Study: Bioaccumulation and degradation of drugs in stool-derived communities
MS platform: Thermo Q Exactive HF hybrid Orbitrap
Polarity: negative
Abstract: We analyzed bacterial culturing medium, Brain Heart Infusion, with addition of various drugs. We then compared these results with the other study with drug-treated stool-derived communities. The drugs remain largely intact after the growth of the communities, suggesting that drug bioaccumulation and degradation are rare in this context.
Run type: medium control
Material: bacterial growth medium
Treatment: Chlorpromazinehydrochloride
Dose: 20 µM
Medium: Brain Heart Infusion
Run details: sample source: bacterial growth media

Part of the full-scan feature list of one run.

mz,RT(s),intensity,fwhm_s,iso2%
222.765,79,1.8e5,11,-
239.140,79,1.7e5,7,-
454.084,79,1.6e5,5,-
341.054,79,1.6e5,7,-
163.006,79,1.5e5,8,-
108.045,79,1.4e5,9,-
215.067,79,1.3e5,16,-
297.028,79,2.5e5,6,-
204.791,79,2.1e5,11,-
298.685,79,1.8e5,6,-
261.109,79,1.7e5,5,-
301.769,79,1.7e5,9,-
287.705,79,1.6e5,8,-
373.607,79,1.5e5,5,-
296.686,79,6.2e5,6,-
294.689,79,5.8e5,6,-
177.040,79,5.7e5,13,-
204.051,79,5.2e5,8,-
394.098,79,4.7e5,8,98
250.739,79,4.6e5,9,-
380.146,79,4.6e5,5,-
133.053,79,4.3e5,2,-
199.108,79,3.9e5,11,-
252.737,79,3.4e5,9,-
197.093,79,3.0e5,15,-
375.605,79,2.5e5,3,-
285.708,79,2.3e5,8,-
335.110,79,2.2e5,4,-
289.012,79,2.1e5,11,-
196.061,79,1.9e5,9,-
182.824,79,1.8e5,8,-
254.096,79,1.7e5,8,-
341.135,79,1.7e5,9,-
329.658,79,1.6e5,8,-
89.043,79,1.5e5,5,-
377.603,79,1.5e5,6,-
339.119,79,1.4e5,12,-
452.086,79,1.4e5,10,-
304.002,79,1.3e5,5,-
299.772,79,1.3e5,9,-
283.978,80,7.0e5,5,99
250.057,80,4.4e5,9,-
206.789,80,3.1e5,11,-
295.030,80,2.6e5,8,-
251.023,80,2.6e5,10,-
331.655,80,2.1e5,8,-
229.976,80,1.5e5,6,-
333.653,80,1.5e5,3,-
339.056,80,1.4e5,7,-
287.014,80,1.4e5,7,-
248.741,80,2.5e5,9,-
133.043,80,2.3e5,8,-
331.012,81,4.7e5,7,-
329.014,81,4.1e5,8,-
474.246,81,1.4e5,7,-
171.041,81,7.6e5,5,-
144.923,81,6.5e5,35,-
292.691,81,2.5e5,5,-
505.167,81,2.2e5,9,-
239.004,82,4.9e5,4,-
114.019,82,3.7e5,9,-
240.028,82,2.9e5,9,-
227.039,82,2.3e5,5,-
214.974,82,1.6e5,4,-
343.014,82,1.5e5,8,-
337.004,82,1.5e5,5,-
244.102,82,1.3e5,7,-
241.002,82,6.2e5,4,-
507.165,82,1.9e5,8,-
227.117,82,1.5e5,8,-
283.996,82,1.4e5,13,-
339.002,82,1.4e5,3,-
219.077,82,8.7e5,9,-
477.199,82,4.2e5,10,-
387.189,82,3.7e5,4,-
356.147,82,2.9e5,5,-
273.071,82,2.4e5,7,-
307.012,82,2.2e5,3,-
305.014,82,2.2e5,4,-
383.146,82,2.0e5,7,-
247.076,82,1.4e5,6,-
301.012,82,1.4e5,28,-
283.104,82,1.3e5,3,-
293.136,83,5.2e5,6,-
338.110,83,2.9e5,8,-
361.162,83,2.2e5,8,-
409.173,83,1.8e5,5,-
475.184,83,5.3e5,4,-
489.199,83,2.8e5,6,-
511.184,83,1.7e5,5,-
337.030,83,1.5e5,21,-
427.184,83,1.3e5,6,-
243.099,84,1.2e6,9,-
451.184,84,1.2e6,4,-
453.200,84,7.2e5,5,-
222.974,84,4.5e5,14,-
385.173,84,3.8e5,4,-
436.184,84,3.5e5,5,-
262.039,84,3.2e5,7,-
332.021,84,2.9e5,9,-
202.018,84,2.9e5,10,-
181.098,84,2.9e5,6,-
432.163,84,2.7e5,8,-
293.076,84,2.7e5,5,-
165.066,84,2.4e5,6,-
421.173,84,1.9e5,3,-
157.061,84,1.8e5,7,-
198.077,84,1.7e5,20,-
263.071,84,1.3e6,16,-
425.241,84,1.0e6,9,-
267.109,84,5.3e5,9,-
487.184,84,3.8e5,5,-
285.065,84,3.3e5,10,-
315.119,84,3.0e5,8,-
325.013,84,2.7e5,6,-
430.147,84,2.5e5,4,-
257.078,84,2.3e5,8,-
316.152,84,2.1e5,5,-
287.994,84,1.8e5,11,-
466.147,84,1.4e5,5,-
359.146,84,3.4e5,6,-
226.085,84,2.2e5,5,-
227.165,84,2.1e5,7,-
406.162,84,2.1e5,4,-
303.083,84,2.0e5,7,-
238.049,84,1.3e5,6,-
167.001,85,3.4e5,7,-
142.050,85,2.7e5,12,-
395.146,85,2.0e5,5,-
248.078,85,1.8e5,8,-
133.482,85,1.3e5,6,-
448.173,85,1.3e5,5,-
314.115,85,1.2e6,6,-
382.162,85,6.2e5,5,-
182.057,85,2.0e5,6,-
384.178,85,2.0e5,5,-
361.126,85,1.7e5,5,-
325.185,85,1.3e5,20,-
411.225,86,7.0e5,8,-
270.099,86,2.9e5,5,-
215.973,86,2.4e5,11,-
391.136,86,2.0e5,5,-
213.088,86,1.9e5,11,-
158.050,86,1.8e5,10,-
418.162,86,1.3e5,4,-
201.088,86,5.3e5,9,-
247.044,86,3.1e5,13,-
252.948,86,2.7e5,33,-
388.188,86,2.4e5,8,-
246.065,86,2.3e5,6,-
336.130,86,1.6e5,8,-
306.120,86,1.6e5,15,-
275.095,86,1.5e5,7,-
224.055,86,1.3e5,7,-
159.046,87,5.7e5,13,-
313.141,87,3.8e5,5,-
202.072,87,2.4e5,13,-
232.975,87,2.1e5,13,-
201.038,87,1.4e5,10,-
133.040,87,1.4e5,11,-
344.146,87,1.3e5,7,-
408.145,87,1.7e5,4,-
367.163,87,3.5e5,5,-
290.125,87,2.3e5,7,-
96.008,87,2.2e5,7,-
162.048,87,1.9e5,11,-
410.160,87,1.7e5,3,-
99.044,87,1.5e5,9,-
126.066,87,1.5e5,7,-
298.104,87,1.3e5,6,-
301.997,87,1.3e5,7,-
133.056,88,3.8e5,7,-
257.097,88,2.4e5,8,-
203.082,88,2.2e5,8,-
185.064,88,2.0e5,7,-
274.130,88,1.6e5,9,-
162.838,88,1.3e5,8,-
125.046,88,9.2e5,7,-
246.088,88,4.3e5,8,-
369.130,88,2.8e5,5,-
199.061,88,2.3e5,16,-
339.123,88,2.1e5,5,-
259.094,88,1.6e5,18,-
216.087,89,1.5e6,5,-
346.115,89,4.9e5,5,-
182.996,89,5.3e5,11,-
248.033,89,5.1e5,5,-
316.107,89,4.6e5,8,-
152.035,89,2.3e5,6,-
156.032,89,2.0e5,3,-
258.062,90,4.1e5,5,-
218.026,90,2.0e5,7,-
153.066,90,1.4e5,6,-
133.023,90,7.9e5,3,-
248.024,90,4.3e5,8,-
326.050,90,3.6e5,5,-
333.083,90,2.6e5,9,-
256.838,90,2.2e5,13,-
300.073,90,1.9e5,5,-
179.034,90,1.8e5,7,-
250.030,90,1.7e5,5,-
454.183,91,5.6e5,5,-
398.194,91,2.6e5,6,-
176.082,91,2.7e5,9,-
183.041,91,1.4e5,9,-
68.995,92,1.3e6,23,-
310.120,92,4.2e5,7,-
376.181,92,2.8e5,5,-
112.964,92,2.8e5,4,-
209.066,92,1.9e5,9,-
291.200,92,1.8e5,8,-
305.216,92,1.6e5,8,-
181.061,92,1.5e5,6,-
296.042,92,1.4e5,6,-
425.180,92,1.4e5,5,-
196.072,92,5.5e5,7,-
362.092,92,1.5e5,6,-
133.021,93,6.0e5,4,-
430.220,93,1.6e5,7,-
245.045,93,1.5e5,9,-
342.027,93,1.5e5,6,-
169.036,93,1.3e5,6,-
424.176,93,7.3e5,6,-
270.066,93,3.7e5,7,-
189.033,94,1.0e6,6,-
214.108,94,3.6e5,7,-
224.104,94,2.3e5,8,-
133.056,94,2.2e5,4,-
357.080,94,1.5e5,5,-
232.939,94,1.4e5,9,-
61.987,94,6.2e5,7,-
470.161,94,3.1e5,7,-
184.043,94,2.9e5,6,-
264.088,94,1.8e5,7,-
155.046,94,1.5e5,8,-
437.123,94,1.3e5,4,-
302.092,95,3.0e5,4,-
181.017,95,2.8e5,11,-
277.184,95,2.2e5,10,-
215.103,95,7.1e5,14,-
133.078,95,6.0e5,5,-
159.007,95,2.0e5,12,-
431.161,95,1.3e5,5,-
134.075,95,9.7e5,2,-
236.056,95,7.2e5,7,-
127.000,95,3.1e5,12,-
128.996,95,2.5e5,43,-
460.230,95,1.9e5,12,-
155.011,95,1.3e5,5,-
363.153,95,1.3e5,5,-
172.061,96,1.2e6,9,-
128.071,96,4.5e5,8,-
414.188,96,4.0e5,7,-
500.225,96,2.5e5,7,-
314.136,96,2.0e5,7,-
381.116,96,2.0e5,5,-
189.040,96,1.9e5,5,-
364.146,96,1.9e5,6,-
348.076,96,1.8e5,4,-
183.077,96,1.3e5,7,-
173.045,96,1.3e5,10,-
247.063,96,9.4e5,3,-
218.960,96,6.9e5,5,-
239.077,96,6.6e5,3,-
268.105,96,4.3e5,6,-
321.109,96,4.1e5,5,-
389.168,96,3.3e5,5,-
222.063,96,3.3e5,5,-
478.186,96,2.9e5,4,-
446.215,96,2.8e5,4,-
253.093,96,2.7e5,4,-
187.022,96,2.6e5,5,-
261.079,96,2.4e5,5,-
457.231,96,2.4e5,7,-
383.144,96,2.0e5,5,-
522.177,96,1.9e5,3,-
349.013,96,1.7e5,12,-
330.052,96,1.5e5,3,-
177.022,97,9.8e5,7,-
101.024,97,9.4e5,5,-
129.019,97,8.1e5,7,-
188.056,97,7.0e5,12,-
440.165,97,3.7e5,6,-
233.028,97,3.2e5,4,-
147.026,97,2.2e5,5,-
292.997,97,1.9e5,2,-
145.031,97,1.4e5,4,-
437.241,97,1.4e5,6,-
294.119,97,1.3e5,8,-
277.096,97,1.1e6,8,31
61.987,97,9.4e5,3,-
160.061,97,9.4e5,6,-
254.089,97,9.2e5,4,-
362.150,97,5.6e5,5,-
191.001,97,4.6e5,5,-
175.061,97,3.5e5,4,-
80.964,97,2.1e5,10,-
263.104,97,2.1e5,6,-
174.022,97,1.9e5,7,-
403.172,97,1.8e5,8,-
172.020,97,1.6e5,5,-
190.017,97,1.4e5,4,-
653.352,97,1.3e5,5,-
393.134,97,8.0e5,5,-
60.280,97,6.6e5,5,-
60.279,97,6.3e5,5,-
356.116,97,5.4e5,7,-
242.117,97,5.2e5,6,-
325.081,97,4.8e5,6,-
372.160,97,4.5e5,4,-
197.042,97,4.2e5,5,-
347.146,97,2.5e5,4,-
73.029,97,1.9e5,5,-
139.006,97,1.8e5,3,-
461.086,97,1.6e5,4,-
583.172,97,1.5e5,3,-
779.293,97,1.5e5,5,-
621.326,97,1.4e5,7,-
402.188,97,1.4e5,4,-
469.231,98,8.1e5,5,-
285.055,98,5.1e5,5,-
376.174,98,4.8e5,4,-
170.023,98,4.2e5,5,-
505.229,98,3.4e5,7,-
243.044,98,3.4e5,5,-
341.045,98,3.4e5,6,-
374.172,98,3.0e5,5,-
309.107,98,2.9e5,6,-
107.035,98,2.8e5,4,-
313.131,98,2.2e5,7,-
527.182,98,2.1e5,5,-
614.287,98,2.1e5,4,-
120.811,98,1.8e5,5,-
359.136,98,1.4e5,6,-
180.052,98,4.9e5,5,-
119.009,98,4.7e5,6,-
237.007,98,2.8e5,5,-
395.077,98,2.6e5,4,-
197.129,99,1.3e6,6,-
134.041,99,7.0e5,4,-
140.035,99,4.7e5,7,-
616.299,99,2.2e5,4,-
339.096,99,2.0e5,6,-
224.005,99,1.8e5,8,-
483.045,99,1.7e5,4,-
133.611,99,1.3e5,3,-
387.050,99,3.7e5,5,-
358.162,99,2.2e5,4,-
138.019,99,1.6e5,37,-
239.015,99,1.4e5,5,-
450.189,99,1.4e5,3,-
167.055,99,4.4e5,4,-
285.019,99,2.0e5,3,-
134.077,100,4.7e5,3,-
471.173,100,3.4e5,4,-
529.125,100,2.8e5,3,-
413.184,100,2.7e5,5,-
100.003,100,2.3e5,8,-
267.010,100,1.4e5,13,-
220.098,100,3.6e5,7,-
570.242,100,3.6e5,4,-
484.989,100,2.1e5,3,-
468.075,100,1.8e5,3,-
188.933,100,1.3e5,10,-
342.987,101,9.1e5,4,-
495.118,101,9.1e5,3,-
404.131,101,3.4e5,4,-
494.122,101,3.1e5,3,-
299.034,101,3.0e5,7,-
534.294,101,2.7e5,8,-
542.226,101,2.3e5,3,-
121.299,101,1.7e5,4,-
400.136,101,1.4e5,3,-
200.056,101,7.7e5,4,-
92.024,101,4.6e5,4,-
518.226,101,3.9e5,4,-
152.035,101,3.7e5,4,-
379.082,101,3.6e5,3,-
344.074,101,2.7e5,4,-
388.993,101,2.7e5,4,-
273.109,101,2.4e5,12,-
361.089,101,2.2e5,4,-
121.297,101,1.8e5,4,-
110.024,102,9.7e5,4,-
60.766,102,8.6e5,4,-
327.024,102,8.0e5,4,-
333.094,102,7.0e5,4,-
118.040,102,6.5e5,5,-
60.765,102,6.5e5,4,-
244.059,102,5.8e5,4,-
339.065,102,5.7e5,4,-
72.268,102,5.3e5,4,-
208.061,102,5.0e5,6,-
72.266,102,4.8e5,5,-
115.920,102,4.3e5,10,-
405.115,102,4.0e5,4,-
311.050,102,3.9e5,4,-
373.089,102,3.1e5,5,-
329.021,102,2.8e5,3,-
389.061,102,2.6e5,5,-
